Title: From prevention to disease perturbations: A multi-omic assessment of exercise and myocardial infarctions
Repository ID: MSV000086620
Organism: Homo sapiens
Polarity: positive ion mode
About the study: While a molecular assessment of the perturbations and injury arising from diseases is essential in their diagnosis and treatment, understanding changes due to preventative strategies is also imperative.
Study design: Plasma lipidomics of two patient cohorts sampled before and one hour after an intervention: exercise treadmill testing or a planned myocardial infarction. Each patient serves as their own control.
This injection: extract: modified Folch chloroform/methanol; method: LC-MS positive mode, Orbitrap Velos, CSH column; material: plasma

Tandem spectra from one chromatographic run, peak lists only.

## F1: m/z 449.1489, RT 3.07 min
strong (>30%): 337.023 393.086
medium (5-30%): 128.954 260.993 328.832 449.145
weak (<5%): 147.116 163.014 164.928 232.097 288.860 342.944

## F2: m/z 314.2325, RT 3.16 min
strong (>30%): 255.149
medium (5-30%): 85.043 153.152 296.061
weak (<5%): 95.070 109.137 135.107 144.163 182.101 229.132 239.278 241.227 242.212 254.271 255.779 279.211 297.144

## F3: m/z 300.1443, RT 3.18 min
strong (>30%): 99.077 211.206 241.223 283.209
medium (5-30%): 107.923 109.126 140.162 181.015 184.032 185.038 227.287 237.037 240.133 242.025 242.875 245.112 251.938 255.123 257.227 272.181
weak (<5%): 85.052 132.998 143.181 183.066 199.019 216.085 229.023 239.176 258.938 265.013 287.225

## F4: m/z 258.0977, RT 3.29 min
strong (>30%): 185.058 240.132 241.287
medium (5-30%): 81.049 96.995 111.037 136.166 146.019 147.119 161.902 168.030 172.192 172.966 184.164 187.139 190.077 198.176 198.969 212.172 215.082 216.999 223.046 230.167
weak (<5%): 95.098 143.181 186.126

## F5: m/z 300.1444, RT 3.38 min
strong (>30%): 241.048 282.103 283.128
medium (5-30%): 164.182 166.066 169.064 170.079 178.936 182.171 187.243 199.949 214.942 227.236 229.279 240.224 254.311 264.312 272.151 273.229 281.204 284.153
weak (<5%): 113.014 129.884 139.894 156.061 157.859 167.054 168.043 181.033 185.125 186.092 242.034 245.094 264.981 267.154

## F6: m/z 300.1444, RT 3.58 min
strong (>30%): 282.249 283.180
medium (5-30%): 128.990 156.078 183.170 200.248 202.153 219.003 227.253 240.129 241.114 242.065 246.262 247.271 254.128 255.201 258.961 264.065 281.322 284.111
weak (<5%): 128.160 137.140 193.984 215.144 216.904 225.968 261.914 265.110

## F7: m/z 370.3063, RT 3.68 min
strong (>30%): 334.286 352.123 353.112
medium (5-30%): 135.052 147.097 148.176 161.137 162.095 163.171 175.111 189.235 203.210 217.127 220.242 229.220 230.237 233.191 234.140 243.150 244.226 245.197 248.286 257.213 258.137 259.107 260.276 285.047 287.179 300.277 306.820 310.167 310.948 312.251 313.065 326.405 327.105

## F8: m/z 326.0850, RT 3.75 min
strong (>30%): 308.307 309.291
medium (5-30%): 153.094 196.033 200.072 225.132 237.267 240.943 245.087 253.055 262.915 266.007 267.195 268.234 280.139 281.234 290.259 291.198
weak (<5%): 80.919 131.124 133.135 161.144 167.161 208.079 209.242 243.943 247.952 255.207 262.189 271.278 272.140 278.057 285.772 293.050 298.177 301.069

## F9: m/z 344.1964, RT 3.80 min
strong (>30%): 128.953 199.132 200.136 262.897 272.193 284.193
medium (5-30%): 99.998 153.129 156.947 182.163 218.149 254.184 260.879 280.106 280.908 285.207 337.362

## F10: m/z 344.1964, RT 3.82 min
strong (>30%): 272.210 284.206 285.160 286.194 326.236 327.173
medium (5-30%): 85.046 182.214 243.162 253.261 262.942 271.322 281.235 283.218 286.913 299.192 307.910 308.991
weak (<5%): 155.193 164.180 200.048 209.145 238.060 244.094 244.924 254.230 262.287 267.222 276.292 277.265 295.299 297.707 302.068 306.040 312.238 320.861

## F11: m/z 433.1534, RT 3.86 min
strong (>30%): 279.084 321.003 335.142 377.078
medium (5-30%): 215.222 223.009 245.002 414.299 415.319
weak (<5%): 159.137 187.143 189.224 193.078 225.160 227.020 271.213 275.207 313.054 323.005 335.802 350.936 372.976 374.957 387.263 388.260 396.354 397.245 416.363

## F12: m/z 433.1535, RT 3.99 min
strong (>30%): 279.099 320.961 335.206 377.018 433.158
medium (5-30%): 215.125 223.072 244.956 322.876 396.293 397.306 414.377 415.333 416.267
weak (<5%): 147.185 159.100 163.105 187.108 189.225 193.037 210.934 224.974 226.989 243.236 271.268 275.166 279.838 315.025 317.193 319.049 361.418 372.915 374.905 379.295 388.306 389.113

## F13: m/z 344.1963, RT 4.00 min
strong (>30%): 285.207
medium (5-30%): 120.941 128.954 144.101 164.933 183.174 204.939 243.969 262.898 284.193 289.283
weak (<5%): 240.947 286.865

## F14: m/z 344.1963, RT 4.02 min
strong (>30%): 284.259 285.207 327.124
medium (5-30%): 85.006 262.870 276.200 286.062 291.341 295.289 298.966 326.235
weak (<5%): 109.123 144.103 158.908 183.116 186.214 192.116 195.184 199.171 199.894 216.143 217.167 219.005 222.224 224.271 240.152 259.013 267.220 270.855 278.162 287.249 300.055 306.180 308.968 319.207 327.978

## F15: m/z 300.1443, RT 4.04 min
strong (>30%): 283.158
medium (5-30%): 282.353
weak (<5%): 69.914 137.171 139.097 168.135 185.177 189.079 229.104 239.141 241.783 246.142 257.022 283.869

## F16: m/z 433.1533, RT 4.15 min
strong (>30%): 320.997 377.045 433.157
medium (5-30%): 215.067 222.997 244.952 271.132 279.065 335.131 397.216 415.253
weak (<5%): 147.115 159.071 187.094 193.048 205.107 226.997 323.009 372.941 374.893 377.986 379.309 387.336 388.223 396.246 414.244 416.344

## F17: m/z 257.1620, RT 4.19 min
strong (>30%): 159.122 197.041 239.125
medium (5-30%): 167.183 169.123 172.115 183.090 184.122 199.010 201.098 209.163 211.268 213.120 221.064 225.267 240.124
weak (<5%): 83.067 97.080 121.063 123.158 131.099 133.013 135.149 139.009 140.980 145.096 150.968 163.073 174.087 175.001 179.180 199.949 207.249 220.095 222.142 237.201

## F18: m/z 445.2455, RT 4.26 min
strong (>30%): 128.953 341.016 427.317 445.246
medium (5-30%): 102.024 164.920 247.718 283.745 346.919 368.368

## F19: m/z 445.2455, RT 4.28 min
strong (>30%): 427.284 429.064
medium (5-30%): 185.079 240.935 333.053 346.824 360.833 384.389 385.237 387.104 388.074 409.206 417.359 426.672 428.202 436.761
weak (<5%): 165.063 231.032 271.157 273.309 299.256 311.150 315.238 325.323 326.755 341.101 362.912 363.806 377.023 381.223 382.317 391.369 399.352 400.912 429.807 437.418

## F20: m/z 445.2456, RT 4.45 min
strong (>30%): 427.160 429.099
medium (5-30%): 315.119 347.125 360.089 362.938 384.930 387.134 399.384 409.157 436.811
weak (<5%): 205.167 271.252 280.066 281.120 297.259 302.877 319.033 324.112 329.014 333.078 339.158 341.025 343.186 369.131 380.261 381.202 382.121 385.790 389.010 398.365 403.176 410.939 413.428 415.077 417.436

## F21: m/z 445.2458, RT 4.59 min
strong (>30%): 427.315 429.163
medium (5-30%): 233.006 271.290 285.259 303.147 315.300 333.226 362.969 377.367 385.254 387.036 389.051 399.399 409.435 428.214
weak (<5%): 163.157 175.101 177.173 192.249 201.222 237.104 281.193 293.192 307.236 313.217 317.348 331.306 347.338 351.201 371.430 381.826 384.412 408.355 410.309 413.347

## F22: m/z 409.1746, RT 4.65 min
strong (>30%): 373.226 390.307 391.224
medium (5-30%): 177.164 214.120 225.006 251.256 283.133 303.230 311.106 321.175 322.060 323.692 324.885 326.952 345.345 348.771 351.207 363.138 365.122 379.164 381.388 392.281
weak (<5%): 171.201 237.057 243.263 265.271 300.243 305.096 329.228 349.404 370.050 393.060

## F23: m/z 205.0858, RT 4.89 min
strong (>30%): 187.148 205.087
medium (5-30%): 138.153 182.031 186.114

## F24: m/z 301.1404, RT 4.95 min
strong (>30%): 240.293 265.300 283.296
medium (5-30%): 147.158 245.207 255.148 282.295 284.240
weak (<5%): 187.151 213.180 227.253 241.226

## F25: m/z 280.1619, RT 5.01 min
strong (>30%): 244.198 245.202 262.219 263.176
medium (5-30%): 149.115 150.111 205.093 206.045 261.262
weak (<5%): 123.058 128.129 137.081 151.183 152.155 154.119 156.131 157.141 163.130 164.129 165.213 170.206 171.190 178.115 181.147 182.229 183.231 184.207 185.229 189.086 195.156 197.253 198.227 209.176 223.174 234.296 243.275

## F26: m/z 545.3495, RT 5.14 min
strong (>30%): 249.916 463.149 485.073 487.094 509.084 526.400 527.226
medium (5-30%): 164.878 287.179 301.266 319.254 345.205 425.229 429.243 430.072 439.224 447.082 454.973 460.166 460.975 462.109 464.020 469.229 471.798 475.943 486.244 488.088 489.202 499.273 500.981 502.961 507.194 513.441 518.920 528.271 536.360

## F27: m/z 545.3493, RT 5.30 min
strong (>30%): 249.763 485.145 487.002 509.453 526.620 527.374
medium (5-30%): 165.076 181.059 224.103 227.072 243.167 264.101 313.237 314.370 321.267 357.257 376.162 377.262 384.319 425.346 444.864 448.848 455.504 460.164 462.227 463.142 469.196 480.545 486.165 487.754 489.232 500.577 508.789 513.530 519.050 528.174

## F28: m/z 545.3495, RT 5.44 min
strong (>30%): 460.022 485.185 487.188 488.249 501.102 526.364 527.427
medium (5-30%): 184.116 227.121 246.978 250.016 315.002 320.247 343.260 345.161 353.192 355.224 358.169 381.460 425.390 426.755 445.125 456.080 459.420 463.156 465.509 473.133 480.364 482.264 486.315 489.374 495.584 509.304 511.149 518.150 528.530

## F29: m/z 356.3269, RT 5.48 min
strong (>30%): 297.157 311.276 318.315 320.270 338.229 339.253
medium (5-30%): 165.060 181.056 200.128 210.999 237.254 238.246 241.284 251.853 253.273 255.861 266.198 268.252 269.192 270.954 275.071 284.006 287.126 293.265 296.058 298.127 298.872 303.284 310.226 314.177 315.134 319.372 320.901 324.389 330.839 340.855

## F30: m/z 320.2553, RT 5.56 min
strong (>30%): 263.041 264.025
weak (<5%): 265.026 302.361 303.273

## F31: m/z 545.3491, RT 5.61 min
strong (>30%): 453.061 456.781 463.101 473.055 485.709 526.322 527.450 528.291 529.290
medium (5-30%): 147.108 163.195 183.972 314.072 321.374 329.227 356.378 359.982 369.432 384.061 395.299 409.349 415.274 416.275 432.125 437.052 451.099 458.381 471.077 489.359 503.010 509.790 510.577 513.453 517.121 519.191 523.221

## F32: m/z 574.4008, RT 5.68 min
strong (>30%): 455.187
medium (5-30%): 210.029 374.432 375.166 376.178 379.070 387.904 473.201 492.193 551.942

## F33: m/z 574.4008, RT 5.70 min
strong (>30%): 455.153 555.433 556.419 557.440
medium (5-30%): 277.137 279.268 431.482 473.286 475.422 485.140 486.850 487.657 488.345 489.414 514.236 515.055 516.330 537.882 539.372 565.510
weak (<5%): 397.063 399.397 417.434 442.259 447.339 457.315 458.219 465.357 466.503 474.316 476.188 492.340 499.262 511.268 513.059 542.276

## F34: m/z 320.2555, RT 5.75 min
strong (>30%): 263.030 264.001

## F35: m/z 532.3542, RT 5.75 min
strong (>30%): 375.172 431.234
medium (5-30%): 487.297 532.355
weak (<5%): 319.109

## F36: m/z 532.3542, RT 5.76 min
strong (>30%): 487.228
medium (5-30%): 431.202
weak (<5%): 375.098 487.894

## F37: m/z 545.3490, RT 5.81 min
strong (>30%): 331.229 471.283 526.367 527.609 528.359
medium (5-30%): 185.189 186.135 265.753 371.247 414.390 424.164 429.528 435.418 453.366 460.328 485.291 488.245 489.312 508.565 509.583 513.299 518.247

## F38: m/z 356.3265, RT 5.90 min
strong (>30%): 268.091 338.335
medium (5-30%): 189.219 191.179 216.812 227.130 240.177 255.139 257.102 267.209 269.206 272.151 282.322 283.038 286.183 287.096 294.072 296.141 296.992 298.147 298.979 299.892 313.115 314.993 318.129
weak (<5%): 229.234 241.108 256.082 261.303 312.249 314.212

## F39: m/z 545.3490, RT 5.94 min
strong (>30%): 526.466 527.435
medium (5-30%): 184.097 439.496 484.279 495.595 528.360 529.129
weak (<5%): 228.018 369.286 483.161 487.377

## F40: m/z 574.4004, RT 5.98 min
strong (>30%): 455.171 487.376 488.386 555.428 556.451
medium (5-30%): 175.118 237.956 277.316 335.349 375.144 420.350 432.274 433.441 439.381 459.391 463.238 473.233 481.481 486.684 511.693 513.278 514.312 515.288 517.281 520.552 541.436 542.311 557.426 566.021
weak (<5%): 250.166 278.103 383.855 389.315 401.373 425.476 461.137
